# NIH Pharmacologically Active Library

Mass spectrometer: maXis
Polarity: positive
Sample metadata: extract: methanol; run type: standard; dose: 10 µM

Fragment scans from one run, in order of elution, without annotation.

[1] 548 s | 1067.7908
313.177	40
537.394	83
538.393	31
551.408	44
552.401	19
553.378	100
553.453	18
554.387	60
555.366	22
556.379	19

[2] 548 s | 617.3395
168.937	18
180.947	20
219.001	20
240.958	100
242.956	53
409.146	43
411.143	20
577.334	53
578.337	27
579.335	32

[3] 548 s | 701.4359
102.089	36
159.822	42
160.056	41
226.944	40
228.151	63
283.067	41
645.367	100
646.377	51
698.476	43
698.982	36

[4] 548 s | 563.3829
137.136	25
157.104	30
182.099	25
276.101	26
291.116	26
294.129	27
523.385	27
549.542	28
561.382	29
563.375	100

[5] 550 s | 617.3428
162.939	20
208.976	17
222.943	19
240.959	100
242.958	39
329.108	25
409.143	41
577.332	36
578.333	23
579.323	28

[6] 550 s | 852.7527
115.035	21
143.015	100
161.028	31
188.018	23
243.138	30
245.951	23
329.211	22
755.499	45
771.020	22
808.006	31

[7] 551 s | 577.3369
168.937	46
170.935	19
186.948	23
240.887	18
240.960	100
242.961	91
316.228	18
409.136	41
429.776	18
577.334	29

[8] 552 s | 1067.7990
263.193	7
313.180	50
314.181	9
315.173	4
537.393	21
538.405	5
551.396	5
553.387	100
554.389	22
555.392	16

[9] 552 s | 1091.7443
240.958	14
241.965	5
409.146	19
410.142	6
411.148	12
537.393	9
577.331	100
578.335	23
579.333	36
580.336	8

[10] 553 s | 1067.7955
313.181	55
314.181	12
315.176	5
533.405	5
537.393	12
551.366	6
551.395	5
553.386	100
554.387	44
555.383	19

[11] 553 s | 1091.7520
240.956	21
242.957	14
409.147	24
411.144	23
537.389	22
577.334	100
578.336	38
579.327	41
580.330	12
581.331	7

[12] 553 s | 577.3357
167.032	22
188.966	23
201.258	21
222.946	26
240.959	100
241.963	49
242.966	23
269.912	23
409.134	52
574.348	37

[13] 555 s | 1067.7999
263.200	6
313.180	72
314.185	16
315.170	10
537.394	17
538.395	12
552.370	7
553.385	100
554.391	37
555.385	9

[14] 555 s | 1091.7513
168.935	20
240.958	38
242.960	21
409.142	70
411.143	31
537.399	19
577.331	100
578.344	61
579.341	56
580.345	28

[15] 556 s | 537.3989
144.959	3
162.971	4
180.984	2
216.985	3
347.076	3
369.204	4
509.349	2
513.599	2
518.831	2
537.394	100

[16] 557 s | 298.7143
110.973	59
126.952	100
128.986	54
140.909	53
144.962	75
162.976	48
184.112	50
184.930	39
216.988	64
234.995	55

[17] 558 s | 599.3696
144.962	65
162.973	60
198.981	62
216.985	100
219.171	47
220.174	44
234.997	51
236.989	52
329.950	47
403.174	65

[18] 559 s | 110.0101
98.038	100

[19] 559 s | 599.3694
216.986	100
234.997	40
251.106	20
252.998	20
261.165	19
285.072	20
385.166	53
386.171	19
403.181	27
599.378	25

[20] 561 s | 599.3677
144.964	38
198.972	78
216.983	94
225.143	53
234.992	100
252.999	49
286.687	37
331.166	40
385.174	64
563.283	34

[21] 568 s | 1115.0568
148.098	12
151.999	15
192.015	12
194.037	100
195.030	22
196.032	79
557.869	16
591.711	13
651.808	12
1001.924	14

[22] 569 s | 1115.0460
105.020	11
125.870	13
177.143	10
194.035	100
195.036	12
196.033	44
197.028	10
235.014	11
823.267	18
922.006	12

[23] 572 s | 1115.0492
78.995	14
92.013	16
176.006	12
194.034	100
194.061	15
195.037	26
196.034	57
196.191	14
944.516	19
950.876	14

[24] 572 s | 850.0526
408.174	46
474.820	44
591.992	55
655.966	57
666.186	43
675.959	47
676.313	46
706.085	46
751.045	51
808.002	100

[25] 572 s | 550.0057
113.971	24
115.961	100
146.102	32
175.982	25
176.939	28
245.097	24
426.490	29
428.700	28
452.856	26
465.469	25

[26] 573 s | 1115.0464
150.990	16
193.192	19
194.035	100
195.008	17
195.040	14
196.032	93
202.016	15
205.039	19
806.218	14
1080.874	16

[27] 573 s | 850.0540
339.931	35
476.057	47
553.703	40
553.979	38
583.961	34
604.953	44
633.849	44
754.595	35
808.003	100
809.002	46

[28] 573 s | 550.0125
115.961	100
133.971	65
134.963	30
166.941	42
270.917	30
323.848	28
395.289	31
432.831	31
490.958	30
545.956	35

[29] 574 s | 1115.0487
51.987	10
187.045	13
194.035	100
195.039	11
195.993	11
196.033	51
197.039	20
700.901	13
819.120	10
908.640	10

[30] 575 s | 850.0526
155.003	30
247.929	28
502.268	27
541.954	31
640.698	32
675.969	33
718.461	27
807.992	100
808.090	31
810.033	27

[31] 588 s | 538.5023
216.940	32
229.916	30
254.969	36
256.966	52
273.890	30
336.264	31
350.988	37
377.462	40
395.476	100
433.951	38

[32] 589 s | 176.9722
101.951	100
128.955	28
131.969	10
136.080	42
152.063	34
158.000	34

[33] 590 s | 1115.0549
183.197	16
194.037	100
195.035	22
196.032	47
197.140	20
342.416	17
465.778	16
489.407	20
921.995	23
1013.848	23

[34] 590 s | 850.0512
278.919	29
514.208	27
516.747	25
562.854	29
586.768	24
635.077	25
667.506	24
675.995	30
808.005	100
810.014	36

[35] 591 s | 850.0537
167.929	33
187.862	32
309.974	38
320.964	38
476.322	33
709.755	33
741.801	29
807.914	31
807.990	100
808.998	47

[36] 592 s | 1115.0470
193.120	15
193.998	17
194.034	100
195.037	15
196.032	35
214.008	16
495.959	15
534.308	22
788.671	16
921.125	18
